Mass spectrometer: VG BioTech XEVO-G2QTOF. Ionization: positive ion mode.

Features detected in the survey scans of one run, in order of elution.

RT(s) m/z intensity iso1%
129 181.049 2.5e2 -
129 169.975 2.1e2 -
129 458.207 2.0e2 -
129 144.099 1.7e2 -
129 145.027 1.7e2 -
129 416.156 1.4e2 -
129 533.146 1.3e2 -
130 605.226 4.5e2 -
130 371.095 4.2e2 -
130 190.106 4.0e2 -
130 426.023 3.9e2 -
130 357.111 3.3e2 -
130 563.148 2.3e2 -
130 390.132 2.0e2 -
130 418.171 2.0e2 -
130 153.130 1.2e2 -
130 337.093 4.3e2 -
130 321.094 3.3e2 -
130 313.091 2.6e2 -
130 385.107 2.0e2 -
131 798.126 4.8e2 -
131 321.098 4.5e2 -
131 179.034 3.5e2 -
131 388.122 3.5e2 -
131 139.038 2.9e2 -
131 111.044 2.5e2 -
131 796.099 1.4e2 -
131 197.040 2.4e2 -
131 354.099 1.8e2 -
131 194.073 1.5e2 -
133 141.051 1.4e2 -
133 302.064 2.3e2 -
133 308.089 2.0e2 -
134 138.053 4.6e2 -
134 135.045 1.7e2 -
134 298.190 1.3e2 -
134 258.134 2.8e2 -
134 276.057 2.6e2 -
134 157.998 2.1e2 -
134 202.945 1.8e2 -
135 153.053 3.6e2 -
135 181.049 3.2e2 -
135 129.054 2.8e2 -
135 147.066 1.9e2 -
135 149.022 1.6e2 -
136 209.091 3.8e2 -
136 192.066 4.0e2 -
136 389.106 1.7e2 -
136 171.989 1.5e2 -
137 245.060 2.8e2 -
137 184.986 1.3e2 -
137 103.055 4.3e2 -
138 138.088 4.5e2 -
138 542.228 4.4e2 -
138 127.038 1.3e2 -
138 237.083 1.7e2 -
138 137.060 1.6e2 -
138 513.205 1.3e2 -
138 139.001 1.3e2 -
139 168.065 4.6e2 -
139 181.073 3.0e2 -
139 171.152 2.1e2 -
139 147.030 1.3e2 -
140 222.144 1.8e2 -
141 210.109 2.2e2 -
141 169.981 1.3e2 -
141 202.950 3.5e2 -
141 418.172 1.9e2 -
142 130.007 2.7e2 -
142 113.965 1.6e2 -
142 483.210 3.8e2 -
142 128.952 3.6e2 -
142 707.187 1.5e2 -
142 251.137 4.0e2 -
142 182.079 2.0e2 -
142 186.951 1.8e2 -
142 186.956 3.7e2 -
142 384.118 2.9e2 -
143 182.083 2.4e2 -
143 605.228 2.0e2 -
143 196.092 1.5e2 -
143 147.046 1.4e2 -
143 123.042 1.4e2 -
143 227.102 4.0e2 -
143 111.020 2.5e2 -
143 171.992 2.4e2 -
143 143.040 2.0e2 -
143 182.980 1.9e2 -
143 237.087 1.3e2 -
143 163.036 2.2e2 -
143 154.991 1.7e2 -
143 130.049 1.6e2 -
143 279.132 1.4e2 -
143 129.018 1.4e2 -
143 252.069 1.4e2 -
143 689.170 2.0e2 -
143 217.097 1.7e2 -
143 252.074 1.5e2 -
143 113.061 1.4e2 -
143 359.091 4.8e2 -
